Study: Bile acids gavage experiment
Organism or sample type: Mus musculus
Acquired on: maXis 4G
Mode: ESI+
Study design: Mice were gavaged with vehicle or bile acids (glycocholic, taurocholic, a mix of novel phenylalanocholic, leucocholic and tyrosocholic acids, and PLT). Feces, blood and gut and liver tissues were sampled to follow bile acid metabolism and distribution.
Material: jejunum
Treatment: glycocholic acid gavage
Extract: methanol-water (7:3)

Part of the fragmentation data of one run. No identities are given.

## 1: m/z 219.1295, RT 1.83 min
84.0836 2
86.1012 5
91.0584 3
93.0477 5
95.0652 6
96.0697 2
110.0755 100
111.0782 11
120.0832 4
139.0492 2
156.0788 42
157.0766 5
162.1049 9
166.0644 3

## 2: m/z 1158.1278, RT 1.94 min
86.0998 3
118.0933 3
164.0758 2
166.0913 21
167.0924 5
191.1215 4
219.1128 3
231.1537 3
232.1709 5
233.1444 4
233.1752 5
235.1217 4
237.1229 100
238.1272 16
312.1923 2
326.1686 2
437.2581 3
861.4058 2
922.0091 14

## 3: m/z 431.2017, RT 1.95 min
102.0601 28
129.1043 41
136.0648 100
147.0784 23
147.1151 36
173.0901 19
182.0849 22
185.0574 19
185.1666 15
187.0752 20
187.1090 28
189.1221 23
197.1300 32
204.1017 16
213.0505 16
213.1589 16
215.1396 73
217.0806 16
218.1130 27
226.1199 22
229.1178 20
244.1338 16
245.0773 30
261.1520 43
267.0567 15
293.1148 14
301.1138 22
325.0670 17

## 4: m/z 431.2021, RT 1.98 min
86.1035 15
102.0586 22
129.1059 38
130.0523 14
130.0891 15
136.0644 100
139.0533 12
143.1232 13
147.0779 16
147.1124 33
172.0739 17
184.0740 14
185.1653 19
187.0720 20
189.0915 12
201.1230 22
213.0848 14
215.1422 54
217.0822 21
218.1121 23
223.1088 13
226.1182 29
228.1385 16
230.0831 14
243.1381 15
244.1280 21
245.0828 24
261.1546 39

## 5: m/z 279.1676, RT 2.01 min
84.0466 2
84.0880 3
91.0614 2
103.0576 3
110.0755 5
116.0776 2
120.0839 100
121.0871 7
129.1046 18
130.0898 3
136.0780 10
141.1033 2
156.0763 3
175.1204 3
177.1040 16
178.1074 3
187.1098 9
200.0715 3
240.1333 2

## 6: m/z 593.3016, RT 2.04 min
86.1007 15
129.1077 44
147.1185 14
155.0837 11
157.0633 12
159.0800 17
184.0712 12
185.0989 17
187.0740 16
195.1105 12
202.0822 30
213.0900 12
215.1061 13
217.0786 12
231.1135 15
244.1370 11
256.1283 13
269.1575 14
272.1202 19
274.1393 44
278.1486 16
303.1437 74
315.1638 19
320.1688 26
346.1874 14
391.2358 12
492.2567 17
593.3001 100

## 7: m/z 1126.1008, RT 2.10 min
146.0648 3
188.0720 77
189.0757 10
205.0984 100
206.1016 14
922.0164 15
923.0211 2

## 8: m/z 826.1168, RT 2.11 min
188.0727 44
189.0748 6
205.0967 26
206.1035 3
622.0289 100
623.0330 15
624.0283 2

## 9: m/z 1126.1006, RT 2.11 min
188.0719 71
189.0738 12
205.0975 100
206.0999 12
922.0125 16
923.0211 2

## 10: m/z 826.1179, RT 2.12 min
146.0603 3
159.0969 2
188.0713 50
189.0775 9
205.0975 23
206.1049 3
622.0280 100
623.0289 20
624.0410 3

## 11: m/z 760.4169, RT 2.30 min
129.1037 8
147.1148 6
161.0611 6
201.0858 19
205.0956 9
226.1132 7
229.0958 8
245.0736 6
252.1024 6
258.1064 14
260.1951 12
302.1227 6
312.1925 6
329.1475 12
330.1406 6
370.2453 9
371.2284 14
373.1712 15
388.2469 10
430.1812 8
484.1978 7
499.2444 6
501.2373 9
587.3355 6
588.3299 12
614.3187 15
758.3987 6
760.4175 100

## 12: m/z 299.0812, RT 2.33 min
84.0871 3
86.0996 2
110.0735 6
112.0902 2
115.0883 2
116.0749 4
119.0375 4
120.0832 2
127.0895 3
129.1042 5
136.0647 100
137.0660 7
147.1152 2
152.0576 18
155.0819 3
156.0799 5
167.1164 2
175.1207 9
177.1100 2
185.1015 2
187.1065 24
244.1693 3
255.1353 4
272.1717 10
284.1283 2

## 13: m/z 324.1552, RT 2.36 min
84.0512 8
84.0850 9
86.1030 9
94.0707 8
102.0488 7
102.0964 5
103.0625 17
110.0765 16
116.0769 5
119.0883 5
120.0515 6
120.0843 100
121.0912 13
127.0890 6
129.1048 12
130.0523 8
130.0759 6
136.0818 6
137.0647 5
144.0825 9
146.0651 6
151.0444 5
171.0717 5
176.0842 5
177.1025 12
182.0944 5
210.1098 6
213.1230 7

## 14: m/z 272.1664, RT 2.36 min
84.0491 4
84.0850 6
86.1029 5
95.0316 7
98.0636 6
110.0751 12
111.0954 4
112.0535 59
113.0538 6
113.0731 4
116.0746 5
119.0378 10
125.0740 4
129.1030 8
136.0648 100
137.0484 4
137.0714 5
144.0679 7
147.1137 8
175.1227 4
183.1501 14
195.1124 7
211.1413 11
212.1506 9
226.1510 4
244.1685 8
245.1150 4
255.1441 4

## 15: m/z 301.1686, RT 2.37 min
84.0878 17
86.1010 47
110.0752 26
112.0898 9
116.0769 14
129.1046 16
136.0663 32
140.0761 12
141.1043 21
147.1122 10
152.0595 70
153.0442 9
156.0798 20
158.0960 21
175.1203 100
176.1228 11
185.1015 8
185.1302 10
187.1069 45
189.1225 8
195.0739 8
201.1241 8
229.1547 42
230.1601 11
245.1118 8
255.1472 29
272.1724 76
273.1765 11

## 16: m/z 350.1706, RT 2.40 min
84.0521 23
84.0845 10
86.1020 11
103.0613 20
110.0755 77
118.0671 13
120.0846 100
121.0863 10
126.0598 20
128.0746 9
130.0684 11
130.0910 16
132.0892 19
136.0780 17
141.1000 13
156.0815 18
158.0930 13
167.0935 13
169.0879 12
177.1027 22
182.0839 12
183.1206 11
195.0848 11
199.1089 10
201.1200 10
211.1564 26
235.0908 10
279.1328 22

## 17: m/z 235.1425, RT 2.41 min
82.0710 3
83.0658 4
84.0863 14
86.1041 5
93.0492 9
108.0866 4
110.0755 100
110.1027 4
111.0762 8
116.0758 12
120.0584 5
120.0875 5
129.1080 6
130.0874 10
136.0534 4
136.0789 5
137.0782 4
138.0658 4
147.1135 4
156.0801 5
164.1192 14
166.0616 9
178.1346 24
179.1326 6
185.1082 4
210.1516 4
222.1073 4
223.1566 16

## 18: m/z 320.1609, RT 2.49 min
84.0852 12
86.1025 17
102.0580 17
104.0593 29
110.0758 90
120.0813 20
129.1047 36
130.0531 14
136.0806 11
141.1067 14
142.1269 11
143.1223 33
147.1160 15
150.0618 30
156.0793 100
157.0848 11
167.0933 27
173.0953 10
175.0909 11
175.1215 27
178.0621 12
187.1451 44
195.0883 29
212.1016 32
213.0966 36
225.1008 14
227.1053 12
244.1618 16

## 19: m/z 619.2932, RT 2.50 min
102.0602 26
136.0645 27
145.0627 45
159.0794 20
183.1134 24
185.1673 100
186.1662 26
187.0713 66
201.1247 28
213.0829 17
213.1609 72
215.1401 37
216.0957 33
228.1313 33
229.1254 22
244.1284 24
245.0758 56
256.0898 18
263.0878 38
274.1037 72
320.1111 39
339.2070 17
357.1743 22
407.1374 61
475.9937 18
477.9902 24
540.0037 66
617.3506 20

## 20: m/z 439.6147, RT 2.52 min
110.0780 5
120.0861 9
129.1046 9
136.0647 100
137.0664 6
143.1203 3
156.0786 11
169.1360 5
171.1129 5
187.1132 5
193.1001 4
197.1272 4
199.1051 4
200.1430 3
201.1269 6
213.0912 4
215.1376 4
216.0893 22
217.1161 9
227.1147 5
230.1138 5
235.1135 4
253.1279 5
267.1052 4
324.1554 3
328.1532 3
332.0775 4
333.0767 4

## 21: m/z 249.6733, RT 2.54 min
84.0854 3
86.1020 25
87.1076 4
99.0982 3
110.0764 10
112.0915 8
113.0732 3
115.0901 8
116.0747 22
120.0837 4
130.1005 12
131.1022 4
133.1029 3
136.0774 5
140.0845 12
144.0723 3
148.0515 2
151.1277 3
156.0821 3
158.0944 19
159.0957 2
175.1205 100
176.1222 11
181.1324 3
185.1005 6
195.1149 8
199.1824 2
212.1366 4

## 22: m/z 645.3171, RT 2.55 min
129.1086 17
136.0624 20
147.0797 20
155.0833 23
156.0772 22
171.1126 18
172.0741 36
185.1308 23
199.1098 18
201.0896 16
201.1263 23
215.1398 47
217.0856 18
217.1194 100
242.1113 18
243.1107 29
243.1376 30
312.1459 17
327.1641 16
330.1373 27
345.1372 24
355.1600 17
372.1491 25
401.2115 36
429.2076 33
456.2083 16
526.2527 18
645.3254 32

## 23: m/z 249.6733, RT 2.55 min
84.0863 4
86.1015 28
87.1055 4
97.0812 4
110.0744 9
112.0912 4
115.0901 6
116.0751 25
130.1007 8
140.0826 8
158.0949 18
175.1204 100
176.1225 7
185.1048 4
195.1145 6
199.1802 2
210.1241 2
212.1396 3

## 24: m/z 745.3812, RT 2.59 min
112.0553 9
129.1048 9
136.0632 8
147.0788 14
156.0773 7
175.1227 14
185.0947 10
187.1109 10
216.0914 9
226.1201 8
228.1316 11
229.0987 7
243.1059 11
244.1301 8
245.1115 34
258.1056 16
258.1430 7
287.1345 8
329.1479 10
329.1717 9
340.1922 7
360.1442 8
386.1951 9
432.2095 7
484.1964 11
501.2292 14
743.3571 9
745.3813 100

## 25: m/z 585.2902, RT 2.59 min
110.0758 16
127.0892 37
129.1054 11
155.0831 89
156.0810 17
169.1370 16
187.1091 31
197.1274 16
200.1386 24
211.1561 24
213.0864 15
215.1384 17
241.0807 12
244.1285 11
252.1341 42
253.1343 12
259.0924 25
286.1516 15
299.2158 23
323.2072 26
330.1225 15
354.1717 19
365.1932 15
371.2043 100
372.2054 16
395.1918 12
431.2129 11
568.3022 13

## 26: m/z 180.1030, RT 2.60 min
80.0563 3
82.0710 2
84.0858 8
91.0603 17
93.0743 2
102.0480 3
103.0588 100
104.0624 11
105.0359 4
107.0635 2
110.0754 2
113.0853 2
115.0557 2
117.0590 2
118.0681 5
120.0832 34
121.0667 3
146.0632 3

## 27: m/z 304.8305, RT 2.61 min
84.0508 9
84.0873 38
86.1020 29
102.0609 16
110.0752 100
120.0841 14
129.1060 42
130.0908 30
136.0790 11
141.1048 11
147.1152 19
156.0793 14
158.0937 12
164.1169 11
166.0625 41
173.0915 10
175.1178 17
178.1352 19
201.1222 10
203.1073 9
209.1409 26
220.1062 25
223.1535 39
237.1342 52
241.1174 11
251.1488 35
255.1436 10
258.1439 27

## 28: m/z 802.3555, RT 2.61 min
86.1027 12
136.0625 15
187.1089 12
213.0880 23
216.0901 17
243.1078 26
308.1552 12
326.1700 28
327.1375 13
327.1812 11
332.0713 14
343.1901 14
349.1319 13
442.1608 12
454.2296 51
455.2349 22
459.1819 19
460.1833 12
477.1916 47
489.2269 12
568.2757 39
622.0268 33
669.3248 22
784.3389 12
785.3264 17
799.3817 15
800.3840 16
802.3627 100

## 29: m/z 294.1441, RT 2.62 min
84.0525 3
84.0863 7
86.1027 6
97.0830 3
103.0577 10
107.0541 5
110.0750 16
112.0910 8
119.0552 5
120.0841 100
121.0856 5
123.0496 4
124.1171 4
130.0867 4
136.0786 19
140.0821 4
147.0458 8
149.0735 3
156.0806 3
157.1145 3
165.0533 3
166.0884 20
167.0921 3
169.1340 4
177.1017 4
211.1578 5
223.1048 4
228.1812 6

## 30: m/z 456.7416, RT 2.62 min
110.0761 12
129.1051 18
147.0771 9
147.1169 9
155.0816 7
157.0977 9
166.0619 7
183.1501 8
185.0932 10
185.1297 23
187.1088 100
187.1452 8
201.1231 8
211.1445 7
215.1402 11
223.1520 7
226.1193 9
227.1087 7
229.1555 7
230.1098 8
237.1366 10
244.1304 30
245.1116 8
256.1299 8
258.1460 7
274.1400 20
342.1605 7
345.1776 8

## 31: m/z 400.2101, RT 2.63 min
86.1026 21
101.0746 12
110.0743 20
116.0744 19
129.1059 40
143.1195 70
145.0981 28
147.1152 26
156.0795 37
157.0999 24
171.1149 41
173.0928 43
185.0916 12
185.1662 22
186.1255 20
187.1083 100
187.1465 19
188.1129 13
195.0776 14
196.0603 20
213.0872 26
215.1025 15
215.1396 39
225.0957 14
230.1139 15
243.1086 34
272.1222 15
333.1754 17

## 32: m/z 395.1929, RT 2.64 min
84.0506 8
84.0880 5
102.0608 14
103.0578 6
110.0736 17
113.0742 7
120.0833 100
121.0901 6
129.1080 19
136.0655 31
141.0705 11
142.0926 6
156.0720 6
157.0592 6
165.0547 6
186.0933 5
187.1085 14
195.0813 6
195.1147 6
198.1152 6
199.1084 6
209.0962 6
213.0886 12
216.1275 6
221.1315 6
249.1250 6
255.1492 8
262.0695 6

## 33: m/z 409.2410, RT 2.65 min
84.0490 5
86.1028 6
98.0643 14
110.0766 11
120.0841 29
126.0591 24
136.0803 11
139.0527 5
154.1028 6
155.0833 4
157.0617 6
166.0891 6
167.1181 5
173.0855 4
175.0831 4
181.0623 23
195.1131 10
198.0884 9
199.0736 8
200.0709 9
213.1221 8
215.1390 100
216.1467 13
221.0962 7
244.0912 5
246.0805 4
312.1907 38
391.1595 4

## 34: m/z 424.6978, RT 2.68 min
86.1020 5
115.0891 5
120.0839 100
121.0870 9
129.1054 8
136.0794 18
147.0787 6
155.0829 5
173.1322 7
175.1198 18
183.1487 5
187.1083 6
191.1185 33
201.1231 5
205.0993 5
212.0988 6
219.1124 11
240.1308 6
249.1612 7
255.1444 31
272.1729 12
276.1320 13
288.0816 7
341.1525 6
343.1691 7
343.2087 31
344.2145 5
389.1716 5

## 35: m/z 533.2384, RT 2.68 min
126.0584 24
129.0713 25
129.1061 18
130.0539 32
130.0896 18
141.1044 100
143.0865 34
143.1219 60
147.0809 33
159.0811 17
169.0974 66
171.0770 19
171.1129 34
181.0990 17
185.0547 24
185.0911 17
187.1087 33
188.1032 37
198.0875 31
199.1059 29
202.0852 27
203.1034 22
221.0948 38
226.1171 18
243.1332 23
245.0804 29
262.1058 31
318.1454 64

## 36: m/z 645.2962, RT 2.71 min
110.0756 2
156.0785 13
185.0913 2
207.1204 2
213.0872 7
215.1451 2
235.1180 12
236.1189 3
253.1286 78
254.1330 20
258.1137 2
276.1190 3
295.1255 2
302.0992 4
326.1713 5
368.1535 3
372.1738 3
387.1844 3
416.1800 2
487.1820 3
501.2057 5
642.2504 100
642.3441 3
643.2540 72
643.3910 2
645.3005 11

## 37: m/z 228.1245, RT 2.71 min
83.0655 6
84.0475 6
84.0865 20
86.1000 7
95.0643 5
98.0269 3
110.0749 100
111.0839 4
115.0571 5
120.0806 5
129.1025 6
130.0684 13
130.1101 5
132.0829 8
142.0246 4
142.0680 14
147.1146 6
155.1233 4
156.0809 15
157.0813 4
159.0944 31
160.0938 9
170.0643 9
171.0618 6
180.0991 4
183.0954 6
195.0974 4
210.1361 3

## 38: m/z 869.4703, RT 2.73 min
112.0535 5
136.0658 8
147.0811 6
161.0619 7
187.0771 7
187.1080 14
217.1199 8
229.1540 9
245.1126 12
245.1865 20
260.1237 6
305.0530 8
325.1893 8
358.1994 10
455.2046 5
462.1838 6
488.2403 6
520.2562 6
531.2968 5
540.2382 6
568.2941 6
568.3524 11
620.3107 6
626.3143 5
627.3064 6
639.3813 8
866.4391 6
869.4699 100

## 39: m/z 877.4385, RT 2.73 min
136.0630 5
215.1416 9
229.1568 7
243.1286 5
248.1215 5
267.1034 5
334.1870 7
335.1580 5
352.1954 6
356.1466 7
390.1916 5
424.1570 5
465.2055 5
481.2455 5
493.2019 11
526.2535 6
531.2753 6
564.2415 6
635.3131 8
663.3065 32
664.3099 12
707.3393 12
713.2960 5
732.3151 5
860.3738 7
874.3856 6
875.4304 5
877.4395 100

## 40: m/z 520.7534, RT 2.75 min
86.1014 17
106.0549 18
110.0757 26
147.0815 17
159.0924 15
175.0736 24
187.1100 20
189.0846 21
193.0819 100
197.1268 20
200.1364 16
201.0879 16
201.1257 16
215.1385 65
221.1308 14
229.1185 15
230.1173 15
241.0822 27
243.1323 51
244.1296 52
245.1151 32
258.1059 16
259.0918 20
300.1540 15
347.1837 15
365.1905 45
500.2380 15
518.2484 15

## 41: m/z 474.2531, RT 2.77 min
86.1019 28
102.0592 17
110.0747 18
118.0897 15
120.0843 28
130.0539 16
143.1212 25
147.0782 14
152.0714 31
169.0998 15
171.1139 18
173.0927 42
181.0629 18
186.1243 19
187.1080 23
198.0763 40
199.0745 16
215.1040 46
215.1395 100
216.1015 14
226.0902 14
229.1534 59
230.1555 14
232.1269 16
243.1336 32
244.0923 21
244.1274 14
280.1304 15

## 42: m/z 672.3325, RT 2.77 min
124.0905 12
129.1062 16
136.0800 12
170.0932 95
187.1068 13
201.1206 23
215.1405 23
216.0958 13
217.1167 35
228.1377 14
229.1144 17
229.1534 25
233.1283 19
242.1284 12
244.1254 15
261.1219 17
281.1250 13
286.1428 16
299.1346 69
314.1695 16
357.1765 24
371.1921 21
445.2287 16
470.2659 17
503.2473 12
509.2728 21
510.2742 12
672.3318 100

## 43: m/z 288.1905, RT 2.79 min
84.0472 9
84.0869 51
86.1017 100
88.0498 5
91.0614 5
93.0683 5
95.0629 5
96.0848 8
102.0575 6
110.0755 33
111.0783 6
112.1126 5
116.0730 9
120.0816 13
129.0650 6
129.1051 11
130.0693 5
130.0892 10
131.0551 5
136.0782 13
141.0661 5
141.1055 5
143.1206 39
144.1206 8
155.0750 5
156.0745 8
175.1215 17
182.0559 5

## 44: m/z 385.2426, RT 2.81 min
84.0866 6
86.1018 10
110.0758 14
114.0928 3
116.0722 7
120.0850 7
129.1052 6
136.0769 5
141.1051 31
142.1077 3
143.1197 5
144.1240 3
156.0850 3
158.0619 3
169.1001 17
169.1350 3
170.1050 3
175.1163 4
183.1507 100
184.1511 12
185.0924 4
185.1668 11
211.1475 8
212.1460 3
213.1602 5
215.1409 5
229.1591 3
272.1657 4

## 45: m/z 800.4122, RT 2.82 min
101.0750 11
141.1037 9
187.1088 9
217.1189 37
226.1285 24
229.1209 9
243.1295 9
244.1297 14
286.1401 10
297.1555 26
325.1891 17
327.1953 10
368.2294 21
394.2122 9
396.2233 53
397.2220 18
483.2522 19
515.3246 12
540.2747 12
548.2922 22
549.2825 10
566.2941 57
567.2905 27
584.3008 52
585.3199 21
764.4019 13
798.3669 10
800.4179 100

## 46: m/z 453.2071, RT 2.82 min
120.0847 88
129.1063 21
136.0756 16
155.0821 17
156.0761 39
159.0777 16
173.1282 14
175.1205 36
177.1028 100
183.1482 16
185.1670 18
187.0729 14
187.1068 22
191.1173 22
205.0987 64
211.1427 16
212.1428 17
215.1380 45
217.0853 30
219.1469 19
227.1033 15
230.1136 14
245.1111 21
255.1438 48
270.1065 25
272.1692 15
284.1573 32
343.2120 31

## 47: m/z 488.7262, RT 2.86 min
86.1020 4
120.0842 100
121.0876 9
129.0689 6
175.1212 7
177.1040 17
187.1079 6
191.1192 11
205.0971 11
215.1392 13
219.1129 7
229.1196 8
229.1557 4
231.1120 5
243.1330 7
247.1290 5
255.1445 23
272.1699 13
276.1339 31
277.1370 5
288.0812 4
326.1812 4
343.2080 32
344.2109 7
347.1689 4
359.1171 4
458.2338 20
459.2391 5

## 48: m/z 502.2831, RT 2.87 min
86.1009 23
110.0759 16
115.0910 35
129.1048 41
136.0773 48
143.0840 55
143.1205 48
148.0629 23
156.0784 28
157.0982 27
159.0821 17
169.1365 21
171.1132 24
185.0928 27
185.1656 53
187.1095 23
197.1304 55
201.1219 22
213.1594 22
214.1171 15
215.1374 38
226.1225 15
229.1560 100
242.1491 83
243.1343 20
261.1443 89
262.1446 14
309.1436 17

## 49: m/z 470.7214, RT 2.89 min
102.0592 4
110.0755 6
116.0752 3
129.1055 5
147.0792 3
155.0827 12
156.0786 20
181.0641 11
185.0919 4
187.1082 6
199.0714 8
201.1228 9
203.1033 3
217.0827 35
217.1180 16
218.0874 3
228.1350 3
229.1167 6
229.1546 11
237.1377 5
243.1088 7
244.1292 100
245.0753 19
245.1322 10
255.1436 14
268.1622 5
355.1962 3
424.2169 4

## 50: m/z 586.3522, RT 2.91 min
129.1067 18
143.1205 17
157.1001 19
157.1360 18
161.0942 28
171.1150 22
171.1508 81
172.1550 17
183.1136 16
183.1517 19
185.0928 12
185.1304 14
187.1092 58
199.1446 76
200.1418 36
212.1025 15
215.1394 40
228.1344 100
229.1407 16
253.1924 11
270.1781 12
299.1699 26
299.2051 36
327.2012 84
328.2026 13
398.2397 14
398.2720 16
426.2683 15

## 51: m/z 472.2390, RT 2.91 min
86.1014 26
102.0572 14
110.0747 27
127.0894 14
129.1074 32
133.0642 14
136.0780 14
143.1199 19
147.0777 23
155.0844 53
156.0786 32
181.0627 23
183.1158 16
187.1093 22
197.1296 26
199.0722 17
199.1815 22
201.1243 66
217.0811 37
217.1181 25
229.1208 17
229.1541 17
243.1313 15
244.1294 100
245.1310 14
246.1465 15
255.1454 15
268.1618 15
